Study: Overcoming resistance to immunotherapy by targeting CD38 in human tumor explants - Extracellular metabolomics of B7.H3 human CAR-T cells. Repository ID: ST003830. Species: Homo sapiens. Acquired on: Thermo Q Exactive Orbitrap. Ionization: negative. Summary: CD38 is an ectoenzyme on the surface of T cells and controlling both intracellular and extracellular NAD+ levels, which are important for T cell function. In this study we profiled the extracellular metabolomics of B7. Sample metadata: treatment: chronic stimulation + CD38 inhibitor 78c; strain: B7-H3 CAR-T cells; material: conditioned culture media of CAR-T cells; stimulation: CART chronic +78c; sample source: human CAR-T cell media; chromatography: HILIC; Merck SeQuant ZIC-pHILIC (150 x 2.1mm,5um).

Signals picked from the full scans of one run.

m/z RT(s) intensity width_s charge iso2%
115.020 353 4.1e6 10 - -
298.989 353 3.2e6 9 - -
247.062 354 3.3e6 39 - -
91.040 355 6.2e6 11 - -
187.048 358 4.4e6 22 - -
130.082 358 3.2e6 9 - -
245.030 358 2.9e6 38 - -
89.024 359 4.0e8 14 - -
137.104 359 1.3e7 16 - -
288.985 359 3.2e6 25 - -
305.051 360 1.5e7 44 1 3
270.975 360 5.6e6 24 - -
187.048 360 4.1e6 24 - -
130.082 361 3.7e6 15 - -
165.077 361 3.3e6 14 - -
263.094 362 7.0e6 13 1 -
94.980 363 7.6e6 18 - -
130.090 365 7.3e6 6 - -
89.021 365 3.0e6 13 - -
89.024 368 4.0e8 10 - -
115.020 370 5.3e6 15 1 -
203.082 378 4.5e7 20 1 -
115.020 378 5.7e6 7 - -
142.998 378 3.7e6 23 - -
187.041 379 4.6e8 57 1 1
186.045 379 1.1e8 57 1 28
148.043 379 3.5e7 21 1 4
221.012 379 2.2e7 10 1 4
89.024 381 4.2e8 16 1 -
154.057 381 3.1e6 22 - -
115.020 382 5.6e6 9 - -
302.051 382 3.3e6 25 - -
187.034 382 3.1e6 16 - -
320.062 383 5.6e6 25 - -
89.021 383 3.3e6 23 - -
89.024 385 4.0e8 7 - -
91.028 385 3.0e6 72 - -
219.068 389 2.4e7 11 1 1
218.071 389 5.9e6 11 1 33
279.059 389 2.9e6 26 - -
